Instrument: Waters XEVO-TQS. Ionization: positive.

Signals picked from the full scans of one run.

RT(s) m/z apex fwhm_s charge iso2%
91 173.326 2.3e7 12 - -
93 117.739 1.3e8 27 - -
93 117.803 1.3e8 29 - -
93 117.931 1.3e8 29 - -
93 117.995 1.3e8 31 - -
93 118.060 1.3e8 31 - -
93 118.124 1.3e8 31 - -
93 118.188 1.3e8 31 - -
93 118.252 1.3e8 35 - -
93 118.316 1.3e8 27 - -
93 118.380 1.3e8 33 - -
93 117.867 1.3e8 29 - -
93 140.090 9.9e7 14 - -
93 140.026 9.7e7 16 - -
93 140.154 9.1e7 14 - -
93 139.898 9.0e7 14 - -
93 140.218 9.0e7 12 - -
93 139.834 9.0e7 14 - -
93 139.962 8.9e7 14 - -
93 140.346 8.4e7 16 - -
93 140.282 8.2e7 12 - -
93 140.410 7.6e7 10 - -
93 139.770 7.5e7 16 - -
93 137.016 6.9e7 10 - -
93 136.952 6.8e7 8 - -
93 137.144 6.6e7 8 - -
93 137.080 6.3e7 10 - -
93 139.642 6.3e7 10 - -
93 137.208 6.3e7 8 - -
93 156.036 6.2e7 14 - -
93 137.272 6.2e7 8 - -
93 136.888 6.2e7 10 - -
93 156.100 6.1e7 16 - -
93 136.824 6.0e7 10 - -
93 156.164 5.8e7 14 - -
93 140.474 5.8e7 10 - -
93 155.780 5.8e7 14 - -
93 155.972 5.8e7 14 - -
93 155.844 5.8e7 14 - -
93 155.908 5.7e7 14 - -
93 137.336 5.5e7 8 - -
93 155.716 5.5e7 14 - -
93 136.760 5.5e7 8 - -
93 156.228 5.2e7 16 - -
93 136.696 5.0e7 8 - -
93 139.577 5.0e7 16 - -
93 136.632 4.8e7 8 - -
93 155.652 4.7e7 10 - -
93 156.292 4.6e7 16 - -
93 137.400 4.6e7 10 - -
93 156.356 4.5e7 16 - -
93 137.464 4.2e7 8 - -
93 156.420 3.9e7 10 - -
93 113.192 3.8e7 16 - -
93 140.538 3.8e7 10 - -
93 87.383 3.7e7 14 - -
93 56.129 3.7e7 12 - -
93 113.064 3.6e7 14 - -
93 112.936 3.6e7 14 - -
93 113.128 3.4e7 16 - -
93 112.872 3.4e7 18 - -
93 113.320 3.4e7 16 - -
93 113.000 3.4e7 16 - -
93 136.568 3.3e7 12 - -
93 112.808 3.3e7 14 - -
93 113.256 3.1e7 14 - -
93 112.744 3.1e7 16 - -
93 155.524 3.1e7 10 - -
93 139.513 3.0e7 10 - -
93 113.384 3.0e7 20 - -
93 99.103 3.0e7 18 - -
93 99.039 2.9e7 16 - -
93 130.099 2.9e7 16 - -
93 130.163 2.8e7 18 - -
93 99.167 2.7e7 16 - -
93 132.277 2.7e7 14 - -
93 98.975 2.7e7 18 - -
93 132.021 2.7e7 14 - -
93 99.295 2.7e7 16 - -
93 132.213 2.7e7 12 - -
93 98.911 2.7e7 20 - -
93 192.154 2.6e7 14 - -
93 130.035 2.6e7 20 - -
93 131.957 2.6e7 14 - -
93 132.341 2.6e7 12 - -
93 87.447 2.6e7 16 - -
93 132.149 2.6e7 22 - -
93 131.829 2.5e7 14 - -
93 130.227 2.5e7 16 - -
93 98.783 2.5e7 14 - -
93 192.090 2.4e7 16 - -
93 192.026 2.4e7 16 - -
93 73.869 2.4e7 12 - -
93 132.405 2.4e7 12 - -
93 112.680 2.4e7 16 - -
93 129.843 2.4e7 16 - -
93 156.484 2.4e7 16 - -
93 74.126 2.4e7 18 - -
93 306.840 2.3e7 10 - -
93 130.420 2.3e7 16 - -
93 131.893 2.3e7 18 - -
93 113.448 2.3e7 8 - -
95 117.675 1.3e8 29 - -
95 118.444 1.3e8 27 - -
95 117.419 1.1e8 14 - -
95 117.355 9.9e7 14 - -
95 55.873 4.4e7 12 - -
95 56.065 4.1e7 16 - -
95 56.001 4.0e7 18 - -
95 134.006 3.9e7 22 - -
95 55.937 3.7e7 18 - -
95 55.745 3.7e7 12 - -
95 56.193 3.6e7 18 - -
95 55.809 3.6e7 12 - -
95 55.681 3.2e7 12 - -
95 56.257 3.2e7 12 - -
95 56.321 3.0e7 12 - -
95 192.346 2.6e7 14 - -
95 133.686 2.6e7 20 - -
95 99.231 2.6e7 18 - -
95 130.292 2.5e7 16 - -
95 130.356 2.5e7 18 - -
95 57.794 2.5e7 14 - -
95 191.962 2.5e7 14 - -
95 57.986 2.5e7 10 - -
95 99.359 2.4e7 10 - -
95 55.616 2.4e7 12 - -
95 74.062 2.3e7 14 - -
95 73.934 2.3e7 10 - -
95 74.190 2.3e7 10 - -
95 73.998 2.3e7 18 - -
95 58.178 2.3e7 10 - -
95 192.282 2.3e7 14 - -
97 117.611 1.3e8 24 - -
97 118.508 1.3e8 18 - -
97 117.483 1.2e8 18 - -
97 118.572 1.1e8 12 - -
97 161.927 7.6e7 18 - -
97 162.312 6.9e7 18 - -
97 161.735 6.4e7 18 - -
97 162.376 6.4e7 18 - -
97 162.440 6.1e7 16 - -
97 162.504 5.2e7 12 - -
97 119.084 5.1e7 16 - -
97 161.671 5.1e7 20 - -
97 119.148 5.1e7 18 - -
97 118.636 5.0e7 12 - -
97 119.020 4.9e7 16 - -
97 118.892 4.9e7 16 - -
97 118.700 4.8e7 14 - -
97 119.276 4.7e7 18 - -
97 118.956 4.6e7 18 - -
97 119.404 4.6e7 12 - -
97 118.828 4.6e7 16 - -
97 119.212 4.5e7 18 - -
97 118.764 4.3e7 16 - -
97 161.607 4.2e7 20 - -
97 119.340 4.1e7 18 - -
97 119.468 4.1e7 18 - -
97 134.134 4.0e7 20 - -
97 134.262 3.9e7 18 - -
97 134.326 3.8e7 18 - -
97 133.878 3.7e7 20 - -
97 162.568 3.7e7 18 - -
97 134.070 3.7e7 24 - -
97 134.198 3.6e7 22 - -
97 133.942 3.5e7 20 - -
97 134.390 3.2e7 20 - -
97 133.814 3.2e7 18 - -
97 134.454 3.2e7 16 - -
97 104.547 3.2e7 14 - -
97 133.750 3.0e7 18 - -
97 55.552 2.7e7 14 - -
97 58.114 2.6e7 10 - -
97 162.632 2.5e7 16 - -
97 57.858 2.5e7 8 - -
97 57.922 2.3e7 8 - -
99 161.992 8.0e7 18 - -
99 162.056 7.9e7 18 - -
99 162.120 7.7e7 18 - -
99 161.863 7.6e7 18 - -
99 162.184 7.4e7 18 - -
99 162.248 7.4e7 18 - -
99 161.799 6.6e7 18 - -
101 161.543 2.8e7 31 - -
103 117.547 1.3e8 22 - -
109 104.354 1.3e8 12 - -
109 104.290 1.3e8 14 - -
109 104.226 1.3e8 27 - -
109 104.162 1.3e8 27 - -
109 104.098 1.3e8 14 - -
109 103.970 1.3e8 24 - -
109 103.906 1.3e8 14 - -
109 103.842 1.3e8 14 - -
109 103.778 1.3e8 14 - -
109 104.034 1.3e8 24 - -
109 103.714 1.3e8 12 - -
109 103.650 1.3e8 12 - -
109 104.418 1.3e8 12 - -
109 103.586 1.1e8 10 - -
109 103.522 5.5e7 12 - -
111 104.483 1.2e8 10 - -
111 104.547 6.8e7 8 - -
111 144.060 4.3e7 10 - -
111 144.381 4.2e7 10 - -
111 144.252 3.8e7 10 - -
113 117.419 6.1e7 18 - -
113 60.036 3.9e7 16 - -
113 59.779 3.9e7 16 - -
113 60.164 3.8e7 16 - -
113 144.124 3.7e7 10 - -
113 143.804 3.6e7 10 - -
113 143.868 3.5e7 10 - -
113 59.715 3.4e7 16 - -
113 60.292 3.2e7 16 - -
113 144.316 3.0e7 10 - -
113 59.651 3.0e7 16 - -
113 144.445 2.9e7 10 - -
113 60.356 2.8e7 16 - -
113 56.129 2.7e7 14 - -
113 59.587 2.4e7 16 - -
115 59.908 4.4e7 16 - -
115 59.844 4.1e7 16 - -
115 60.100 3.9e7 16 - -
115 60.228 3.4e7 16 - -
115 120.493 2.6e7 16 - -
117 60.804 3.4e7 14 - -
117 60.996 3.1e7 14 - -
119 59.972 4.1e7 16 - -
119 60.932 3.1e7 14 - -
119 60.868 3.0e7 14 - -
119 61.124 3.0e7 14 - -
119 60.740 2.7e7 14 - -
119 87.447 2.6e7 14 - -
119 61.188 2.5e7 14 - -
127 158.021 2.9e7 27 - -
127 158.149 2.9e7 24 - -
127 158.085 2.8e7 22 - -
127 158.277 2.6e7 27 - -
129 157.957 2.5e7 31 - -
129 157.893 2.4e7 31 - -
132 158.213 2.7e7 27 - -
134 157.829 2.5e7 27 - -
134 158.341 2.4e7 27 - -
136 60.036 4.4e7 14 - -
136 59.779 4.0e7 16 - -
136 59.972 4.0e7 14 - -
136 59.908 3.9e7 16 - -
136 60.164 3.8e7 14 - -
136 60.932 3.6e7 14 - -
136 59.715 3.5e7 14 - -
136 61.188 3.2e7 16 - -
136 60.740 3.1e7 14 - -
136 60.356 2.8e7 14 - -
136 61.317 2.5e7 14 - -
136 137.464 2.3e7 39 - -
138 120.493 3.1e7 14 - -
140 60.100 3.9e7 16 - -
140 61.124 3.4e7 14 - -
140 61.060 3.4e7 14 - -
140 59.651 3.0e7 18 - -
140 60.676 2.9e7 14 - -
140 59.587 2.8e7 18 - -
140 61.253 2.7e7 14 - -
140 87.447 2.6e7 14 - -
142 59.844 3.6e7 14 - -
142 60.228 3.4e7 16 - -
142 60.292 3.4e7 14 - -
142 137.400 2.7e7 33 - -
142 60.612 2.6e7 16 - -
144 136.824 3.7e7 45 - -
144 137.208 3.6e7 43 - -
144 137.144 3.6e7 43 - -
144 137.272 3.3e7 45 - -
144 137.336 3.3e7 29 - -
146 136.760 3.3e7 45 - -
146 136.632 2.5e7 45 - -
148 137.016 4.3e7 45 - -
148 136.952 3.8e7 43 - -
148 137.080 3.7e7 45 - -
148 136.888 3.7e7 45 - -
148 136.696 3.1e7 43 - -
148 136.568 2.5e7 41 - -
158 60.676 3.1e7 16 - -
160 60.100 4.3e7 14 - -
160 60.868 3.9e7 16 - -
160 61.124 3.8e7 14 - -
160 61.060 3.7e7 14 - -
160 60.996 3.7e7 16 - -
160 60.740 3.5e7 14 - -
160 59.651 3.5e7 14 - -
160 60.612 3.0e7 14 - -
160 60.548 2.5e7 14 - -
160 59.523 2.4e7 14 - -
162 59.908 4.6e7 14 - -
162 59.779 4.4e7 14 - -
162 59.972 4.4e7 14 - -
162 60.036 4.3e7 14 - -
162 59.844 4.1e7 16 - -
162 60.164 4.1e7 14 - -
162 60.932 4.0e7 16 - -
162 60.228 3.7e7 14 - -
162 60.292 3.3e7 14 - -
162 59.587 3.2e7 14 - -
164 59.715 3.6e7 16 - -
164 60.804 3.5e7 16 - -
164 61.253 3.0e7 16 - -
164 61.317 3.0e7 14 - -
164 60.356 2.8e7 14 - -
180 60.100 4.1e7 16 - -
180 59.844 4.0e7 16 - -
180 61.060 3.8e7 16 - -
180 123.119 3.8e7 14 - -
180 123.247 3.7e7 14 - -
180 123.311 3.2e7 14 - -
180 122.735 3.0e7 18 - -
180 59.587 2.8e7 14 - -
180 87.447 2.5e7 16 - -
180 122.607 2.3e7 16 - -
183 123.055 4.3e7 12 - -
183 123.183 4.0e7 14 - -
183 59.908 4.0e7 14 - -
183 60.996 3.9e7 16 - -
183 60.292 3.8e7 14 - -
183 59.779 3.8e7 14 - -
183 122.991 3.8e7 14 - -
183 60.932 3.8e7 14 - -
183 122.927 3.7e7 14 - -
183 60.868 3.7e7 14 - -
183 123.375 3.4e7 10 - -
183 122.863 3.4e7 14 - -
183 122.799 3.4e7 14 - -
183 61.253 2.9e7 14 - -
183 123.439 2.8e7 10 - -
183 122.671 2.6e7 20 - -
183 60.548 2.4e7 14 - -
185 60.036 4.2e7 14 - -
185 120.493 3.2e7 14 - -
185 61.188 3.1e7 16 - -
185 60.676 3.1e7 14 - -
185 60.612 2.8e7 16 - -
185 61.317 2.7e7 14 - -
187 59.972 4.0e7 16 - -
187 60.804 3.6e7 14 - -
187 60.740 3.4e7 14 - -
187 60.356 3.1e7 14 - -
203 60.100 4.3e7 16 - -
203 59.844 4.2e7 16 - -
203 59.908 4.1e7 16 - -
203 60.676 3.5e7 14 - -
203 59.587 2.7e7 14 - -
205 120.429 5.8e7 14 - -
205 60.036 4.4e7 14 - -
205 60.228 3.8e7 14 - -
205 61.060 3.6e7 14 - -
205 60.292 3.6e7 14 - -
205 60.740 3.5e7 14 - -
205 59.651 3.2e7 16 - -
205 60.612 2.9e7 14 - -
205 61.253 2.9e7 16 - -
209 59.779 4.5e7 16 - -
209 60.164 4.3e7 16 - -
209 59.972 4.3e7 16 - -
209 60.868 4.0e7 16 - -
209 60.932 3.8e7 14 - -
209 120.493 3.4e7 14 - -
209 60.356 3.0e7 14 - -
209 138.425 2.9e7 16 - -
209 61.317 2.7e7 14 - -
209 87.447 2.6e7 14 - -
225 59.972 4.7e7 16 - -
225 60.164 4.5e7 14 - -
225 59.908 4.4e7 14 - -
225 59.844 4.4e7 14 - -
225 60.100 4.2e7 14 - -
225 61.124 4.2e7 14 - -
225 59.779 4.0e7 14 - -
225 59.715 3.9e7 14 - -
225 60.292 3.8e7 14 - -
225 60.228 3.7e7 14 - -
225 60.804 3.6e7 14 - -
225 59.651 3.3e7 14 - -
225 60.676 3.2e7 14 - -
227 61.060 4.3e7 14 - -
227 60.036 4.2e7 14 - -
227 60.932 4.2e7 14 - -
227 60.996 3.8e7 14 - -
227 61.253 3.7e7 16 - -
227 60.740 3.6e7 14 - -
227 61.188 3.6e7 14 - -
227 120.493 3.4e7 14 - -
227 60.356 3.4e7 14 - -
227 59.587 2.8e7 14 - -
227 87.447 2.5e7 16 - -
227 60.548 2.4e7 16 - -
231 60.868 3.8e7 14 - -
231 117.483 3.5e7 16 - -
231 61.317 2.8e7 14 - -
248 59.908 4.7e7 14 - -
250 59.844 4.6e7 14 - -
